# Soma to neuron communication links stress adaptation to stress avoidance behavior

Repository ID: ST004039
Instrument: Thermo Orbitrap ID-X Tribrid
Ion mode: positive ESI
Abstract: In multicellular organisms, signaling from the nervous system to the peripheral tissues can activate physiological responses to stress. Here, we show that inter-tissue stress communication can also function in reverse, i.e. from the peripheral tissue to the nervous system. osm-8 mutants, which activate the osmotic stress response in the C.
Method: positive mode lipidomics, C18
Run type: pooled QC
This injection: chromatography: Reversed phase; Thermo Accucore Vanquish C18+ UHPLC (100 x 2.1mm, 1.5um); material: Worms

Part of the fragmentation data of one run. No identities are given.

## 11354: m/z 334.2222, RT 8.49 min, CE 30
mass/charge	relative abundance
219.0870	60
199.8131	63
113.0594	98
103.1135	58
101.0596	60
97.0647	100
50.0258	68

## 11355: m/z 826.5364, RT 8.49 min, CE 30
mass/charge	relative abundance
643.4710	14
525.6363	4
500.2956	3
490.1544	4
223.8651	4
185.0768	5
184.0732	100
157.8568	4
146.9819	5
103.0453	4

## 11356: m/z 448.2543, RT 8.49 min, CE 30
mass/charge	relative abundance
409.0902	56
304.9633	59
149.0222	100
112.9281	60
94.8843	64
91.0935	57
88.1118	77
81.9002	67
63.9614	56

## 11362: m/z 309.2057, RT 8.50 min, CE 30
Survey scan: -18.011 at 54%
mass/charge	relative abundance
265.1367	84
231.1434	85
229.8787	84
123.0803	100

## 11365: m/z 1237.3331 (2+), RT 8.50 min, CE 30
mass/charge	relative abundance
669.4807	33
524.3104	22
284.5883	18
281.1303	19
184.0732	100

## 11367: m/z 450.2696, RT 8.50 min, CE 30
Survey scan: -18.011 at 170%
mass/charge	relative abundance
257.1727	93
251.2195	68
107.4089	82
97.2517	92
88.1119	100
66.2057	83
58.1686	71

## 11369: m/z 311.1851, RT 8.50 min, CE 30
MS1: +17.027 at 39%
mass/charge	relative abundance
209.7202	98
177.7812	94
166.3167	92
127.2443	95
88.5497	97
83.6590	97
67.1306	100

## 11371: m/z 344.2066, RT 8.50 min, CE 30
mass/charge	relative abundance
125.2106	92
111.3138	87
88.4470	100
72.5993	89
51.7502	82

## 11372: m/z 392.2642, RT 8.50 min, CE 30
mass/charge	relative abundance
150.0267	50
149.0231	100
98.0263	12
71.0854	11

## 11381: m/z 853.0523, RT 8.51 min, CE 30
mass/charge	relative abundance
794.4800	12
793.4775	23
670.4883	54
669.4851	100
648.5092	4
647.5027	8
487.2223	3
363.2891	5
146.9816	72
95.0854	3

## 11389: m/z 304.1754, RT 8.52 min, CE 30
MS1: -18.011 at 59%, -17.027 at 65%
mass/charge	relative abundance
152.8839	81
145.1731	90
110.2675	99
107.6456	76
93.1747	92
54.2739	100
52.4276	85

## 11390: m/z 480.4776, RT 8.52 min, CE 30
mass/charge	relative abundance
480.4806	100
308.3939	58
134.1154	65
69.6996	66

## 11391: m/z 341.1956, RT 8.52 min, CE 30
mass/charge	relative abundance
336.3091	80
102.1273	100
101.2731	65
94.0368	75

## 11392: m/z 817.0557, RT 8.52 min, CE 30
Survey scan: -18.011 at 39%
mass/charge	relative abundance
633.4792	18
528.3384	6
524.3141	6
429.2127	5
352.9857	5
185.0766	10
184.0733	100
146.9824	16
86.0964	7

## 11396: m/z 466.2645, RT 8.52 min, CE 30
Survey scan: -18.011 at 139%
mass/charge	relative abundance
377.2565	100
111.2514	86
81.4920	89

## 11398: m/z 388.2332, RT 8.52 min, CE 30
mass/charge	relative abundance
145.7147	95
131.5116	93
88.1123	100
80.5208	88
68.6464	87
59.2594	82
52.9493	86

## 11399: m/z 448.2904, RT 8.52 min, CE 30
mass/charge	relative abundance
446.7092	83
138.0203	66
134.1295	76
88.1118	100

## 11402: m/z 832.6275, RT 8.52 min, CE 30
mass/charge	relative abundance
186.0776	7
185.0765	22
184.0734	100
124.9996	3

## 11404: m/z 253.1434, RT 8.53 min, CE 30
mass/charge	relative abundance
135.2812	100
123.4761	81
89.7308	85
69.6168	93

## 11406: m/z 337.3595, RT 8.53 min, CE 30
mass/charge	relative abundance
134.0333	100
130.9541	87
83.0544	83
78.5889	83
65.5166	97
64.5402	96
59.8224	100
55.3519	95

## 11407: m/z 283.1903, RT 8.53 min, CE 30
mass/charge	relative abundance
278.4609	91
133.6450	91
78.3755	92
64.7264	100

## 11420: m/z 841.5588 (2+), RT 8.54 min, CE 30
mass/charge	relative abundance
1480.2727	5
852.5432	7
793.4734	11
669.4941	24
528.3516	6
524.3153	15
289.6668	5
229.7187	5
184.0733	100
162.2195	5

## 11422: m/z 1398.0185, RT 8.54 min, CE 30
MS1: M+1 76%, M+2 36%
mass/charge	relative abundance
1390.0961	2
987.9725	2
830.5634	9
489.9931	2
184.0732	100
184.0522	4

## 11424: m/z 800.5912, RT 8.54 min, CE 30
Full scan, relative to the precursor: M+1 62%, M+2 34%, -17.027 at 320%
mass/charge	relative abundance
742.5353	6
692.5933	8
266.1913	5
265.1390	6
184.0732	100
120.1125	5
85.0107	5

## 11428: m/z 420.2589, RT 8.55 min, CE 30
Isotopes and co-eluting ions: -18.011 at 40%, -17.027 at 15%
mass/charge	relative abundance
348.0969	100
296.9420	82
192.0519	87
163.8065	98
157.1206	77

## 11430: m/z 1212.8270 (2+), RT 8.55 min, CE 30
mass/charge	relative abundance
1848.0804	16
1600.2761	18
1232.6769	17
725.0977	16
606.5870	15
341.8617	15
184.0736	100

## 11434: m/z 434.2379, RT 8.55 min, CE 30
mass/charge	relative abundance
294.2171	100
157.4013	99
141.8306	90
100.9388	93

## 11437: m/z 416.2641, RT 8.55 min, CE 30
mass/charge	relative abundance
210.5438	90
88.1121	100
67.5632	86
63.0056	83
60.0877	74
59.1889	90

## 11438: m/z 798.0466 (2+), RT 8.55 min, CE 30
mass/charge	relative abundance
1440.6396	10
1178.6239	10
1042.2308	10
341.3084	10
312.3133	9
217.0609	9
184.0727	100

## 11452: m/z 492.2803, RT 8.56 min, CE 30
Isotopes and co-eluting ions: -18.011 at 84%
mass/charge	relative abundance
455.4623	100
344.6671	93
277.6367	96
246.3625	98
88.6550	90
64.9264	96
59.2244	95
57.2914	99

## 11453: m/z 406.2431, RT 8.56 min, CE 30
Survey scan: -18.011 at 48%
mass/charge	relative abundance
248.1132	100
83.6627	83
82.1440	91
69.9638	90
67.5690	84
67.5644	99

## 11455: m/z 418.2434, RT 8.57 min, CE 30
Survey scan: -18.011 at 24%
mass/charge	relative abundance
175.9405	83
155.6227	100
119.5125	90
83.9538	73
51.9015	94
50.8716	82

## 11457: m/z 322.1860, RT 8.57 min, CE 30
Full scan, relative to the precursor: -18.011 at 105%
mass/charge	relative abundance
235.5942	100
176.0668	85
169.8312	77
84.7771	74
71.6843	77
71.0958	82
62.4413	89
53.8557	83
53.3080	96

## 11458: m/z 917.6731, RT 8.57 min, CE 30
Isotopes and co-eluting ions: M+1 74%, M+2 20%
mass/charge	relative abundance
420.5605	41
184.0729	100
103.8159	40

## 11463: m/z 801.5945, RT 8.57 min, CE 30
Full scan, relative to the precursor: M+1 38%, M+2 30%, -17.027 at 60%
mass/charge	relative abundance
786.7909	6
743.4609	28
722.7332	6
619.4684	86
597.4850	18
184.0731	100
181.1174	6
146.9815	58
113.0662	5
86.0964	20

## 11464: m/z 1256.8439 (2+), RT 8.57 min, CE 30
mass/charge	relative abundance
1720.6274	30
1156.9767	26
852.5511	32
583.9122	30
184.0733	100

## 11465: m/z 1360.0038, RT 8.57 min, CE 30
mass/charge	relative abundance
841.6072	4
793.5564	5
676.3554	4
657.3128	4
315.0607	4
288.0734	4
264.2599	4
185.0767	10
184.0732	100
147.9317	3

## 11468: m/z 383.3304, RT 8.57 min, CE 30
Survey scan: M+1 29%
mass/charge	relative abundance
383.3309	100
190.0162	23
179.1067	26
104.8652	21
99.9849	27

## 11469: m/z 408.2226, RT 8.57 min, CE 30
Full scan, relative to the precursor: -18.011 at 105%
mass/charge	relative abundance
154.4734	100
139.4372	100
102.5754	88
68.0715	97
61.2919	84
58.5779	91
57.7800	83

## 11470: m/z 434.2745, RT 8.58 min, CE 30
mass/charge	relative abundance
341.1806	100
236.0889	87
229.7917	81
124.9803	84
97.0640	78

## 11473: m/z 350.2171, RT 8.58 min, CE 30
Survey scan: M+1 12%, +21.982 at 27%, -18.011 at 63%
mass/charge	relative abundance
304.3503	100
232.6100	88
132.3453	94
80.6493	82
68.0607	85
62.0906	79

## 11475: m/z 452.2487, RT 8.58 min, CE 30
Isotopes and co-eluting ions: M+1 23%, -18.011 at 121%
mass/charge	relative abundance
246.1968	93
172.0614	87
133.0853	100
120.0825	78
89.0602	92

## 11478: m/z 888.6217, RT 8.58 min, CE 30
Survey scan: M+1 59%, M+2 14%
mass/charge	relative abundance
831.5723	1
830.5765	4
792.8528	1
580.4984	1
366.0283	1
283.0345	1
185.0775	1
184.0731	100
124.9996	2
119.0856	2

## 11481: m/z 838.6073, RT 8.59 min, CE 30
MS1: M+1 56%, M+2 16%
mass/charge	relative abundance
838.6055	2
780.5562	4
185.0757	2
184.0730	100
124.9998	3

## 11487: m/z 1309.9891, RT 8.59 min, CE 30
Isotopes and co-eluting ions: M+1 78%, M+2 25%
mass/charge	relative abundance
1194.2795	4
929.1663	4
777.3148	4
742.5389	6
464.4729	3
185.0784	4
184.0730	100
169.9140	3

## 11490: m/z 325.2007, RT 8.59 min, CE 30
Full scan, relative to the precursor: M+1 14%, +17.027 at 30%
mass/charge	relative abundance
216.9885	94
212.9138	92
208.0316	100
134.7308	87
107.4366	93
102.2085	97
101.5443	94

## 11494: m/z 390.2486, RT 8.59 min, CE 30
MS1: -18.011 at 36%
mass/charge	relative abundance
282.4702	13
167.0330	19
153.9563	11
149.0231	100
128.7272	11
101.4706	12
92.5890	11
86.8330	11
68.3182	11
62.2844	12

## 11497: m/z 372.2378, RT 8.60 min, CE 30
mass/charge	relative abundance
88.1120	100
86.7209	73
85.1616	68
79.3839	86

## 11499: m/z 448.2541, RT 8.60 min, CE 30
mass/charge	relative abundance
336.6042	45
299.7810	43
121.2466	44
88.1119	100

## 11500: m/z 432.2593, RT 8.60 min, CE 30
mass/charge	relative abundance
246.4441	45
173.2932	41
114.0477	51
100.3126	45
88.1119	100
86.6993	47
59.6186	42
54.0569	42

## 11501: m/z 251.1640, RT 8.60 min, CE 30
mass/charge	relative abundance
171.9593	100

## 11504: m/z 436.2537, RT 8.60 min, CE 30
mass/charge	relative abundance
413.1778	34
332.9138	35
327.8567	33
187.1818	31
149.0235	100
83.8882	30

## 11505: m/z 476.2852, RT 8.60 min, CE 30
mass/charge	relative abundance
147.1529	85
59.8484	94
59.0604	100

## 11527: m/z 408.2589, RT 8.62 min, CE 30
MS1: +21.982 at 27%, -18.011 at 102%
mass/charge	relative abundance
126.0248	84
89.0601	100
82.3668	90
75.4412	80

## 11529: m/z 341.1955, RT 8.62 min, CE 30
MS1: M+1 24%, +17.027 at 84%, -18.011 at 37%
mass/charge	relative abundance
234.1885	99
201.9691	100
127.2356	95
85.6283	99
75.0321	92

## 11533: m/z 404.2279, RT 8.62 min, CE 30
mass/charge	relative abundance
324.7411	47
227.1469	45
103.9034	46
97.0658	52
96.9239	43
88.1120	100

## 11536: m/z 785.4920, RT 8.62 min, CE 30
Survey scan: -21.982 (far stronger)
mass/charge	relative abundance
644.4739	49
545.5793	22
311.8884	17
185.0768	25
184.0733	100
164.0079	25

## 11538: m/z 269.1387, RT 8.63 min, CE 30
mass/charge	relative abundance
265.5505	100
102.6777	96

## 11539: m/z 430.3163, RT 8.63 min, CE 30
mass/charge	relative abundance
343.5666	71
124.0628	70
106.1580	60
88.1122	100

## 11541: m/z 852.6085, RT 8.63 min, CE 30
mass/charge	relative abundance
794.4792	4
793.4785	17
670.4849	13
669.4850	100
669.3384	3
647.5000	9
487.2295	3
363.2898	4
184.0733	14
146.9817	53
